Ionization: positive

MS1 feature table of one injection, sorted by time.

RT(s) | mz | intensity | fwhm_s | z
1075 | 127.972 | 2.1e1 | 8 | -
1075 | 140.996 | 1.9e1 | 6 | -
1076 | 171.994 | 6.9e1 | 8 | -
1076 | 156.969 | 5.0e1 | 15 | -
1076 | 300.886 | 2.1e1 | 5 | -
1076 | 176.969 | 2.0e1 | 5 | -
1076 | 109.026 | 1.5e1 | 9 | -
1076 | 363.774 | 3.2e1 | 8 | -
1076 | 130.014 | 3.0e1 | 5 | -
1076 | 108.964 | 1.7e1 | 6 | -
1077 | 303.869 | 7.9e1 | 8 | 1
1077 | 159.968 | 7.2e1 | 21 | -
1077 | 275.878 | 4.6e1 | 9 | -
1077 | 453.753 | 4.2e1 | 4 | -
1077 | 117.942 | 2.8e1 | 4 | -
1077 | 263.858 | 2.4e1 | 5 | -
1077 | 142.967 | 6.6e1 | 5 | -
1077 | 246.857 | 5.7e1 | 7 | -
1077 | 287.876 | 5.3e1 | 5 | -
1077 | 109.023 | 1.7e1 | 4 | -
1078 | 163.992 | 1.6e1 | 5 | -
1078 | 147.969 | 6.5e1 | 11 | -
1078 | 117.938 | 2.5e1 | 10 | -
1078 | 183.989 | 2.2e1 | 5 | -
1078 | 185.911 | 1.8e1 | 4 | -
1078 | 421.763 | 1.7e1 | 2 | -
1079 | 139.968 | 7.5e1 | 23 | -
1079 | 256.877 | 2.5e1 | 5 | -
1079 | 111.525 | 1.7e1 | 3 | -
1079 | 137.988 | 3.1e1 | 4 | -
1079 | 210.919 | 2.6e1 | 7 | -
1080 | 114.971 | 7.4e1 | 27 | -
1080 | 303.874 | 4.8e1 | 8 | -
1080 | 125.472 | 1.5e1 | 8 | -
1080 | 148.469 | 1.5e1 | 6 | -
1081 | 414.723 | 4.7e1 | 10 | -
1081 | 142.964 | 6.3e1 | 8 | -
1081 | 385.802 | 2.7e1 | 7 | -
1081 | 309.830 | 1.9e1 | 7 | -
1081 | 412.729 | 1.7e1 | 5 | -
1082 | 334.859 | 6.2e1 | 12 | -
1082 | 305.858 | 4.4e1 | 4 | -
1082 | 185.959 | 3.5e1 | 9 | -
1082 | 158.002 | 2.2e1 | 5 | -
1082 | 127.971 | 1.7e1 | 4 | -
1082 | 149.953 | 3.3e1 | 8 | -
1082 | 110.522 | 2.6e1 | 5 | -
1082 | 140.955 | 2.2e1 | 5 | -
1082 | 223.903 | 1.9e1 | 4 | -
1083 | 193.918 | 7.6e1 | 12 | -
1083 | 125.475 | 1.7e1 | 5 | -
1084 | 244.865 | 1.8e1 | 8 | -
1084 | 293.833 | 4.2e1 | 7 | -
1084 | 408.761 | 4.2e1 | 7 | -
1084 | 310.839 | 3.7e1 | 7 | -
1084 | 185.916 | 2.1e1 | 11 | -
1085 | 165.448 | 3.8e1 | 10 | -
1085 | 310.834 | 3.6e1 | 11 | -
1085 | 304.870 | 2.1e1 | 4 | -
1085 | 363.767 | 3.3e1 | 5 | -
1085 | 127.459 | 1.9e1 | 10 | -
1085 | 336.843 | 1.5e1 | 4 | -
1086 | 287.879 | 6.7e1 | 8 | -
1086 | 143.965 | 3.8e1 | 3 | -
1086 | 100.510 | 1.6e1 | 5 | -
1086 | 129.957 | 1.5e1 | 9 | -
1087 | 117.939 | 1.8e1 | 5 | -
1087 | 169.971 | 1.7e1 | 6 | -
1088 | 140.961 | 1.9e1 | 5 | -
1088 | 131.969 | 1.7e1 | 10 | -
1088 | 143.960 | 3.6e1 | 4 | -
1089 | 293.837 | 4.4e1 | 5 | -
1089 | 408.770 | 3.4e1 | 5 | -
1090 | 111.974 | 7.2e1 | 5 | -
1090 | 363.774 | 3.3e1 | 11 | -
1090 | 263.854 | 2.8e1 | 9 | -
1091 | 247.862 | 1.5e1 | 4 | -
1091 | 112.020 | 2.0e1 | 9 | -
1091 | 318.772 | 1.7e1 | 6 | -
1092 | 408.761 | 3.5e1 | 4 | -
1093 | 143.964 | 4.3e1 | 5 | -
1094 | 241.875 | 2.9e1 | 5 | -
1094 | 336.838 | 1.6e1 | 7 | -
1094 | 149.958 | 1.5e1 | 7 | -
1095 | 310.837 | 2.6e1 | 4 | -
1095 | 126.974 | 1.6e1 | 5 | -
1096 | 112.963 | 2.8e1 | 8 | -
1096 | 276.889 | 1.5e1 | 7 | -
1097 | 111.021 | 1.8e1 | 4 | -
1098 | 157.996 | 1.8e1 | 5 | -
1098 | 184.979 | 2.0e1 | 6 | -
1099 | 110.024 | 1.9e1 | 3 | -
1099 | 414.720 | 2.8e1 | 4 | -
1100 | 118.949 | 1.9e1 | 3 | -
1101 | 111.975 | 3.8e1 | 8 | -
1102 | 143.963 | 5.0e1 | 6 | -
1102 | 193.921 | 4.2e1 | 6 | -
1102 | 145.934 | 3.4e1 | 4 | -
1103 | 112.959 | 2.1e1 | 4 | -
1103 | 111.024 | 1.6e1 | 2 | -
